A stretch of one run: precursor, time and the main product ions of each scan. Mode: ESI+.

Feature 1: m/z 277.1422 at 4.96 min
strong (>30%): 178.071 194.909 207.055 221.082 228.924 230.929 237.065 248.938 251.123 266.948 267.910 275.109 275.170 277.144
medium (5-30%): 93.073 148.986 182.904 205.893 212.916 217.030 224.140 236.223 237.932 239.054 245.081 252.957 257.108 258.925 259.085 259.121 259.204 269.920

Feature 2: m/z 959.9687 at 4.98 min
strong (>30%): 959.957
medium (5-30%): 277.143 327.207 331.116 349.165 367.113 420.231 443.133 475.263 486.890 523.234 565.108 596.152 649.233 695.260 699.185 717.239 725.369 726.687 740.700 768.226 773.314 773.385 796.161 810.139 810.610 815.040 816.686 834.419 860.074 864.969 894.640 918.637 945.308 956.404 957.576

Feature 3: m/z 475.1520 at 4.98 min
strong (>30%): 145.028 177.057 190.074 266.085 354.113 363.117 415.870 438.264 460.138 473.285
medium (5-30%): 109.063 178.091 195.065 209.157 285.860 292.044 293.169 304.875 320.389 341.257 347.122 351.178 365.435 417.828 428.008 430.208 451.125 451.258 451.659 457.132 459.298 460.667 461.141 464.855 466.275 473.247

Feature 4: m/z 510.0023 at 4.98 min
strong (>30%): 498.494 507.491
medium (5-30%): 107.085 143.109 165.044 189.170 216.107 255.087 267.154 296.860 303.065 308.109 310.176 321.160 339.939 351.231 357.904 375.245 385.674 389.951 408.014 421.195 422.218 427.105 431.978 451.503 453.957 458.828 498.979 500.020 503.765 507.136 507.279 507.311 507.987 508.285

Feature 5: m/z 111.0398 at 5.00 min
strong (>30%): 79.017 88.022 90.010 100.034 102.033
medium (5-30%): 97.029

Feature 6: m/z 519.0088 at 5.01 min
strong (>30%): 190.094 290.149 454.941 476.312 498.492 507.495 508.000 515.905 516.508 517.287 517.311 517.345
medium (5-30%): 83.085 127.116 211.128 216.123 247.936 267.142 287.138 321.937 323.674 344.841 353.664 357.196 368.828 369.093 369.239 407.178 413.291 452.515 453.778 463.827 498.573 498.996 504.078 511.192

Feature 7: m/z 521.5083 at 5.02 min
strong (>30%): 507.498 519.327
medium (5-30%): 141.093 186.992 189.111 222.106 238.963 269.916 270.931 304.854 311.163 317.214 336.969 341.157 349.042 363.165 398.361 404.202 404.490 406.819 430.818 431.226 441.322 446.868 452.927 460.511 464.904 465.309 480.493 498.502 501.347 507.984 509.999 510.491 511.272 519.498

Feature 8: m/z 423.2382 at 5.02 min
strong (>30%): 423.235
medium (5-30%): 135.121 151.051 169.054 193.081 253.146 259.081 261.882 266.134 269.911 275.858 287.129 291.080 293.205 313.134 331.213 333.690 344.149 369.134 370.213 370.874 373.876 380.208 397.343 406.222 407.178 411.871 418.872 421.249 421.289
weak (<5%): 229.155 250.147 254.879 289.106 327.111 369.397

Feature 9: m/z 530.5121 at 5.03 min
strong (>30%): 101.057 104.106 114.060 133.106 227.166 229.084 250.058 280.932 293.891 304.830 335.136 352.673 354.165 356.795 357.854 359.868 386.475 389.671 395.984 399.177 400.136 404.477 405.084 440.531 442.480 445.277 454.815 454.926 478.786 486.894 502.232 510.716 511.015 516.497 519.495 525.836

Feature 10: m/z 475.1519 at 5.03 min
strong (>30%): 177.056 247.089 473.276
medium (5-30%): 99.079 117.072 162.073 180.073 186.075 192.857 218.988 229.079 239.113 252.035 257.083 259.100 260.149 266.089 268.986 287.155 306.192 311.025 311.144 312.072 351.153 354.106 355.233 369.282 387.078 394.405 397.672 405.854 410.846 439.214 451.154 452.140 473.239

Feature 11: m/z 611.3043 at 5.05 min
strong (>30%): 609.321 611.309
medium (5-30%): 123.041 190.056 227.126 234.066 249.094 310.035 310.900 314.142 316.171 317.674 325.211 329.224 355.205 363.184 367.165 367.199 375.881 409.841 423.199 423.252 436.197 436.836 440.274 444.177 463.680 464.812 481.881 507.401 509.912 513.248 522.261 544.116 592.360 609.359

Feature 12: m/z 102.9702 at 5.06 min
strong (>30%): 79.018 84.960 102.972

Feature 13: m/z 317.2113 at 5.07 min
strong (>30%): 317.209
medium (5-30%): 122.027 132.999 158.064 163.040 187.108 203.177 207.116 209.121 223.874 224.077 225.065 232.057 233.152 236.848 240.094 249.068 255.107 259.039 259.096 259.165 262.856 272.151 276.158 278.107 281.896 287.112 295.087 299.197 308.911
weak (<5%): 199.844 315.191

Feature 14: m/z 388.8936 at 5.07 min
strong (>30%): 185.090 287.151 291.864 299.926 308.907 311.920 314.839 318.869 333.159 334.855 345.161 351.157 351.862 368.892 369.887 370.886 372.920 380.427 386.897 388.891
medium (5-30%): 172.026 181.050 230.207 239.106 253.171 254.907 272.883 318.895 323.089 329.884 330.017 362.378 368.853 387.143 387.217 387.252

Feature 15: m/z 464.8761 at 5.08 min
strong (>30%): 108.090 125.092 180.008 214.920 226.107 247.068 314.842 332.873 335.188 356.809 368.882 369.868 378.026 389.854 410.864 417.259 422.248 428.868 446.862 463.225 463.268 463.308
medium (5-30%): 93.073 179.107 233.068 243.110 313.099 348.176 367.098 374.816 419.248 424.714 431.232 441.484 447.853 462.326

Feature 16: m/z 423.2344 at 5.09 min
strong (>30%): 423.236
medium (5-30%): 95.085 143.084 167.105 181.049 193.117 195.144 209.053 213.177 235.126 257.878 269.113 269.140 279.135 283.118 289.178 305.148 311.112 320.873 327.218 327.895 347.136 348.124 351.149 353.832 363.069 367.238 367.678 372.868 375.072 382.057 384.185 386.894 406.226 421.234 421.259

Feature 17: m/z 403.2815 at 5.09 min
strong (>30%): 403.280
medium (5-30%): 101.060 119.045 123.088 167.113 178.129 189.113 202.113 215.019 232.082 237.074 243.863 269.033 277.141 289.092 290.072 297.208 298.120 309.880 314.111 317.169 323.170 332.862 334.165 345.244 346.239 349.314 350.860 351.320 353.163 359.186 373.187 374.337 385.232 392.201 401.264

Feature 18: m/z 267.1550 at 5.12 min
strong (>30%): 230.926 248.952 267.154
medium (5-30%): 95.083 175.110 178.002 189.063 194.905 201.123 207.043 212.925 231.152 232.924 248.924

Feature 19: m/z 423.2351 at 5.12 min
strong (>30%): 269.925 291.119 309.204 337.150 360.852 390.872 405.160 408.854 415.227 421.252 421.693 423.235
medium (5-30%): 135.081 161.086 213.024 224.106 232.930 235.136 245.076 248.090 257.090 263.104 282.745 284.281 311.910 323.663 337.019 338.327 347.243 348.181 349.160 363.119 375.161 378.855 386.905 412.860

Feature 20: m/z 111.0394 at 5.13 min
strong (>30%): 79.018 87.006 88.024 97.029
medium (5-30%): 74.976 97.880 99.013 100.033 108.962
weak (<5%): 79.071 79.110 79.910 88.103

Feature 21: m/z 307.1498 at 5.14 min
strong (>30%): 235.085 245.071 263.078 305.158 307.152
medium (5-30%): 107.084 121.101 125.102 135.085 173.123 189.110 190.126 192.094 198.090 209.049 214.895 217.068 217.092 219.093 221.929 227.061 227.133 238.110 240.897 246.074 260.916 262.069 264.089 281.095 282.902 287.145 287.933 289.166 299.134 304.778 305.216

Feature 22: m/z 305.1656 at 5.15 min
strong (>30%): 305.161
medium (5-30%): 155.000 171.064 179.037 181.051 189.012 189.113 192.086 213.953 227.058 227.130 235.085 245.084 245.135 255.115 258.902 263.085 263.895 275.131 277.130 277.219 281.097 284.149 285.167 286.272 287.098 301.901 303.112 303.157 303.203
weak (<5%): 199.116 268.924 288.922 289.890 295.186

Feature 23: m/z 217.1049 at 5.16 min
strong (>30%): 174.973 217.105
medium (5-30%): 81.069 97.989 99.077 121.017 174.055 190.122 197.984 198.959

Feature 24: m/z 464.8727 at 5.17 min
strong (>30%): 125.056 135.076 207.095 207.896 236.004 237.041 247.063 254.891 260.911 264.884 275.197 307.112 314.842 314.870 321.028 321.371 351.195 360.362 365.182 367.191 368.884 378.035 386.889 392.822 393.783 394.823 428.852 429.845 430.866 433.828 435.075 446.858 462.295 463.231 463.269 464.872

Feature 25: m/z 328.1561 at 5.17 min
strong (>30%): 110.976 155.118 202.081 223.066 223.117 231.888 232.937 241.036 255.051 269.123 272.141 272.890 300.902 308.907 310.907
medium (5-30%): 101.061 107.084 109.062 221.083 233.084 239.080 245.069 259.069 263.071 267.157 291.897 312.055 312.907 318.387

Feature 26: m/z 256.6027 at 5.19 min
strong (>30%): 107.083 169.051 236.090 245.094 251.060 254.105
medium (5-30%): 110.973 128.987 135.078 136.928 138.034 140.986 146.995 147.036 157.012 160.045 163.062 173.009 178.054 185.009 209.044 213.920 221.066 227.075 228.061 236.983 237.080 238.955 245.205 249.104
weak (<5%): 140.183 226.119 236.027 254.299

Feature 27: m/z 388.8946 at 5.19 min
strong (>30%): 111.080 177.052 185.061 204.084 209.059 214.913 217.047 233.099 237.134 254.878 254.914 256.886 257.124 277.024 283.907 310.911 314.866 315.839 316.854 333.846 335.857 336.856 338.906 342.144 350.871 352.883 360.877 363.179 367.188 370.876 371.205 372.888 380.158 387.208 387.258 388.897

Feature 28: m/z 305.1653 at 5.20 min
strong (>30%): 305.168
medium (5-30%): 84.960 93.072 111.103 123.159 139.114 175.024 179.001 185.081 192.080 193.000 193.051 201.079 211.073 217.070 223.106 225.098 235.082 243.055 243.100 244.071 245.116 245.158 249.098 251.097 265.084 266.946 284.026 286.895 297.893 303.164
weak (<5%): 221.174 221.229 295.113

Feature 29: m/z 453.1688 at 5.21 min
strong (>30%): 453.171
medium (5-30%): 99.080 109.102 137.078 159.101 201.040 227.984 236.083 247.185 263.206 272.095 276.899 285.095 289.153 295.819 321.139 349.172 355.189 358.355 368.864 370.036 376.145 377.914 380.146 382.189 385.764 387.162 404.484 415.317 422.274 424.127 430.659 433.200 435.881 437.190 451.274

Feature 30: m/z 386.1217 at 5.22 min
strong (>30%): 137.059 177.058
medium (5-30%): 113.094 119.085 145.031 160.991 213.020 220.085 235.897 241.096 243.054 248.084 251.056 262.926 267.117 282.036 284.972 285.095 287.042 289.086 295.134 298.855 316.849 333.796 350.880 351.186 363.123 366.913 367.165 368.096 368.871 375.873 377.169 382.874 383.121

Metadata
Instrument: maXis
Study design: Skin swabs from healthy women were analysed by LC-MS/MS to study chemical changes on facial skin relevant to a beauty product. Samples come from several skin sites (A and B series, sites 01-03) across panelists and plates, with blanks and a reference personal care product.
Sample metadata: run type: blank; method: C18 reverse phase, ESI positive, maXis
Title: Shiseido skin samples
